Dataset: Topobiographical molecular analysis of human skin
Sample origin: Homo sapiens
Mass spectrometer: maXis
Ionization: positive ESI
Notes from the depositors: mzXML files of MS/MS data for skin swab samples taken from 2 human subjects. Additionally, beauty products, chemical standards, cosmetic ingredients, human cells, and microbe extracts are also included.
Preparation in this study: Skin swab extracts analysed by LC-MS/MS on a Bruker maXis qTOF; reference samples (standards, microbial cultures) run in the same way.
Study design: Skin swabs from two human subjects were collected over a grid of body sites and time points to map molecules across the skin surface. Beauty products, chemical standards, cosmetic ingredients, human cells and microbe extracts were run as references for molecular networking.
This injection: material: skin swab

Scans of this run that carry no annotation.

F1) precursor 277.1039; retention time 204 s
93.0674	7
131.0773	6
135.0401	6
144.0576	7
149.1269	6
161.1295	6
172.0806	7
175.0351	7
177.1907	8
188.0437	6
191.0574	11
191.0986	6
196.0610	6
204.1065	6
205.1559	6
217.0825	7
240.1684	6
249.0643	7
249.1208	8
259.0761	8
262.1406	16
277.1022	100

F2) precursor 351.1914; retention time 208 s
93.0328	22
110.0321	23
111.0409	24
117.0025	24
117.0649	21
127.0861	22
135.0540	21
154.1221	47
155.0314	37
168.0758	22
170.0531	55
171.0633	65
193.1157	31
218.1118	28
218.1324	23
221.0804	34
225.1105	50
236.1002	22
295.1400	22
316.2059	28
349.1663	62
349.1999	100

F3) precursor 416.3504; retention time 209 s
95.0495	12
98.0945	10
107.0495	11
125.0925	11
137.0274	10
168.0696	10
201.0758	10
201.1181	10
209.1534	10
234.1400	11
249.0392	11
252.1897	13
277.0900	10
345.2124	11
359.2499	14
377.2618	14
381.1788	15
383.1986	14
401.0316	10
401.2206	13
402.2310	11
416.3514	100

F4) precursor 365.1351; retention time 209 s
119.0826	2
132.0899	2
149.0274	2
155.0726	2
155.1023	2
157.0845	2
159.1144	2
167.0662	3
188.1174	2
191.1041	2
193.1544	2
213.1082	2
225.1023	2
241.0658	2
251.1194	2
307.1006	2
329.1864	2
340.0896	2
347.1804	2
363.1789	5
363.2104	5
365.1341	100

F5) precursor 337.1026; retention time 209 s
110.0592	2
169.0996	3
175.0298	2
203.1532	3
210.1495	3
211.0554	3
215.0951	2
229.1021	3
231.1712	2
233.1584	3
234.1205	3
234.1491	3
252.0824	2
253.0840	3
253.1694	2
258.0581	3
258.1859	3
265.0676	2
299.1660	2
317.1372	2
335.1839	20
337.1031	100

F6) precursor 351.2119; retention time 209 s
99.0428	10
112.0160	15
139.0388	16
154.1187	30
155.0289	13
170.0558	13
171.0644	51
172.0663	12
179.1066	13
181.1308	29
193.0771	14
209.0787	10
225.1121	52
226.1104	18
253.1019	19
256.0659	10
267.1432	9
298.1671	10
333.2036	15
349.1685	23
349.1976	45
351.2109	100

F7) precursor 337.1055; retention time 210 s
106.0358	3
107.0824	3
121.1045	2
143.0809	5
155.0702	5
155.1019	2
156.9525	2
167.0736	3
174.0711	4
183.1388	3
207.0941	3
211.0680	3
238.0809	3
243.1353	3
247.1353	3
248.1521	3
249.1804	3
253.1220	3
257.0746	3
321.2211	3
335.1801	27
337.1035	100

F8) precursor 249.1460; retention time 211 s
103.0557	5
117.0692	5
122.0647	5
123.0552	5
132.0550	5
145.0976	5
162.0470	5
174.0784	7
175.1062	5
177.0875	5
177.1325	5
189.1277	5
191.1398	5
192.1004	5
195.0963	5
208.1111	5
212.0647	6
224.1042	5
229.0691	5
230.9113	6
232.1335	5
249.1455	100

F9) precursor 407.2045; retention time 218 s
127.0346	7
137.0577	6
139.0690	7
185.0839	6
198.1462	6
227.0455	7
227.1236	6
233.1059	7
235.1279	7
240.0915	7
249.1541	6
251.1236	19
252.1299	6
260.0999	8
269.1390	7
290.1169	6
299.1258	7
387.1006	6
389.1871	9
405.1830	14
405.2191	10
407.2025	100

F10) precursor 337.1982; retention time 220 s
105.0289	5
127.1131	5
129.0625	6
151.0658	6
153.0541	6
164.1111	5
178.0651	7
181.0489	6
197.0785	5
204.1435	5
215.0952	5
235.1220	6
239.1343	6
260.0999	6
277.1000	5
290.0627	6
315.2016	6
321.2343	5
335.0961	5
335.1804	24
335.2151	8
337.1967	100

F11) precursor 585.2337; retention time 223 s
151.0387	34
153.0550	18
216.0820	15
223.0725	17
238.1041	15
251.0745	23
253.0849	22
268.0746	13
283.0969	27
309.1088	13
326.1122	15
327.1220	16
339.1207	16
357.1320	29
359.1476	100
360.1491	27
369.1212	13
389.1547	28
390.1670	15
567.2151	14
582.3026	15
583.3724	22

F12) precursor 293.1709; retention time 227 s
105.0330	9
123.0795	11
127.1143	14
131.0570	9
165.0574	10
181.1199	13
183.1362	13
191.1015	9
193.1214	15
193.1577	13
201.1111	13
209.1153	24
218.1032	12
219.1380	9
252.1047	9
258.1574	12
259.1998	10
275.1683	9
275.2024	10
277.1747	10
291.1601	19
293.1715	100

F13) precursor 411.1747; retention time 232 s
121.0192	8
125.0623	9
145.1021	8
149.0954	13
151.1122	11
165.0957	9
177.0947	13
181.0836	8
185.1176	10
213.1141	9
217.0837	100
218.0844	19
224.0983	8
251.1616	10
316.1447	9
351.1341	13
373.2208	18
374.2298	9
395.1214	11
395.2459	9
408.2358	12
409.2310	18

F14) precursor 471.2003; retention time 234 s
107.0465	5
119.0501	6
128.0615	5
133.0697	5
137.0629	5
147.0406	6
147.0810	6
155.0862	5
172.0859	5
185.0965	5
207.0779	7
229.0793	5
233.0759	13
235.0744	7
245.0488	6
261.1085	35
262.1113	6
277.1231	5
309.1473	100
310.1507	27
417.2610	8
469.2197	5

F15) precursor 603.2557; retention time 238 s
90.0428	4
127.0795	4
131.0478	4
169.0919	4
195.0978	5
261.1086	30
262.1108	9
287.1681	4
337.1008	4
343.2391	4
361.1748	4
363.1764	5
365.1353	100
366.1355	32
367.1382	5
367.2035	5
368.1457	4
368.2067	4
369.1632	4
403.2458	5
430.0537	4
435.1648	4

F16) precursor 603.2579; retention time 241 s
105.0683	5
147.0752	5
211.0237	4
224.1370	4
261.1079	17
294.1640	4
328.8402	4
337.0983	9
363.2129	4
365.1346	100
366.1379	36
367.1373	9
379.1115	4
387.1432	4
440.2476	4
444.2027	4
509.5716	5
532.9147	4
533.3095	5
569.2724	4
597.8224	4
601.2479	4

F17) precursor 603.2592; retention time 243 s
114.0600	4
135.0379	3
148.9692	3
223.0787	3
229.1474	3
233.1039	3
261.1089	36
262.1106	4
263.0679	3
263.1253	4
267.1304	3
277.1762	3
281.0824	5
346.0887	3
363.1780	5
365.1357	100
366.1373	24
367.1472	7
367.2180	4
476.7281	6
543.9824	3
569.3106	3

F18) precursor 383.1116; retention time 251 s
109.0634	9
109.0988	13
121.0964	14
173.1150	10
182.0624	9
191.0778	9
205.0637	11
208.0865	9
218.0767	9
221.0567	14
229.1397	11
234.0681	13
235.0750	9
267.1587	16
283.2063	9
305.0791	10
342.0357	10
355.1180	9
367.1833	9
375.1887	9
381.1388	12
383.1100	100

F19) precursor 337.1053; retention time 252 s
91.0568	4
119.0892	3
122.0626	3
132.0443	3
141.0313	3
171.0937	3
189.0102	4
203.1420	3
205.1560	3
223.1291	4
244.0974	4
245.1111	3
245.1875	3
275.2003	3
303.1244	7
303.3113	3
305.1458	4
311.0538	4
311.1275	4
335.1739	8
335.2240	11
337.1025	100

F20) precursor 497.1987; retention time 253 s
107.0866	5
151.0389	8
157.1020	4
162.1052	5
177.0875	7
211.0728	5
217.1528	5
229.0992	4
259.0918	100
260.0958	27
261.1076	55
262.1112	14
263.1151	7
279.0959	5
337.1057	7
398.6981	6
437.1740	7
443.3085	6
465.2895	4
495.2700	9
495.3057	6
497.1958	32

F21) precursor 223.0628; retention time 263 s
105.0696	25
133.0078	38
135.0787	41
137.0953	23
143.1023	24
145.0185	28
156.9799	40
165.9807	28
177.9457	24
180.1031	24
183.0903	23
189.0226	27
190.9980	32
191.9977	25
192.0984	24
203.1079	26
207.0322	100
208.0273	24
209.0132	54
215.9883	23
217.1440	26
223.0630	70

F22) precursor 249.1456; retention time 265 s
87.9459	18
109.0977	14
121.0629	17
137.9692	20
147.0100	14
163.0913	15
165.1646	17
167.1044	14
172.9763	16
179.0240	15
190.0474	15
192.1058	20
193.1212	20
205.1217	31
207.1439	20
210.1062	16
211.0727	19
211.1373	18
213.1285	30
247.1278	100
247.1821	17
247.2071	24

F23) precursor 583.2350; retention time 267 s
118.9178	7
121.0608	7
122.0845	8
143.0825	13
149.0565	7
156.0646	8
163.0736	7
165.0931	9
223.1350	9
245.0633	7
261.1114	11
267.1552	13
327.0796	8
337.1034	17
364.8629	9
373.1542	11
549.3278	9
580.3347	11
581.2219	8
581.3412	18
581.3728	21
583.2338	100

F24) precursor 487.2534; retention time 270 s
145.0659	15
147.0449	26
189.0922	13
191.0722	14
191.1426	10
227.1254	100
228.1295	19
235.0979	29
243.1188	13
245.1360	49
246.1418	16
261.1080	17
283.1509	11
299.1467	35
300.1483	14
323.1525	14
365.1976	74
451.2328	19
469.2394	83
470.2438	46
471.2566	10
487.2598	12

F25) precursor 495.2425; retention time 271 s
97.0760	7
113.0600	7
137.0530	8
167.1084	10
179.1039	7
215.1768	7
218.0619	7
223.0073	7
225.1829	7
249.0831	7
259.2092	7
261.1057	27
279.1273	7
292.2065	7
364.1872	7
367.2060	9
415.1930	8
457.2491	7
477.3164	11
493.2186	8
493.2935	11
495.2392	100

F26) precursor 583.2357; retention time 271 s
103.0537	14
128.0608	11
149.1002	10
167.0788	15
173.0940	14
183.1376	9
204.0838	10
213.1024	14
223.1112	12
231.1409	14
249.1527	9
261.1035	13
265.1096	10
277.2256	9
281.1456	9
399.2420	9
531.2957	12
545.3498	13
580.3470	12
581.2741	11
581.3566	13
583.2354	100

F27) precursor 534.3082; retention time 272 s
103.0177	13
145.0984	14
147.0456	37
189.0896	12
191.0710	23
213.1112	12
235.0991	10
261.1064	10
279.1278	17
280.1298	9
333.8816	9
356.2242	11
359.2099	13
365.1350	9
367.1819	10
409.2244	100
410.2255	9
411.2240	21
417.7371	9
515.2833	10
522.5245	9
534.3042	22

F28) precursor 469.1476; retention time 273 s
135.0783	2
167.0866	1
173.0983	1
199.1409	2
207.0770	1
211.1029	1
233.0780	3
261.1078	5
293.1732	2
311.1550	2
347.2880	1
349.1117	2
413.2752	2
435.2643	2
436.2994	1
450.3289	1
455.2649	2
465.3282	1
466.2500	4
467.1837	2
467.2519	2
469.1451	100

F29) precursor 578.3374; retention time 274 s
103.0223	25
119.0145	13
145.0634	15
147.0463	80
189.0943	22
191.0706	25
192.0775	16
209.1507	14
261.1086	31
267.1574	29
279.1210	17
337.1023	69
338.1074	25
365.1274	21
381.1884	17
411.2042	17
421.2228	14
453.2511	100
454.2494	40
543.3193	13
575.3149	29
578.3375	70

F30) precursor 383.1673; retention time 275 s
113.0938	11
115.0751	10
148.1187	10
152.0775	10
166.0935	10
216.0703	12
222.1147	10
223.0757	14
224.0865	11
229.0872	12
264.1040	11
265.1454	11
303.1888	11
308.1957	10
308.6811	11
323.1423	19
324.1502	13
365.1944	16
381.1328	14
381.1904	34
381.2476	11
383.1664	100
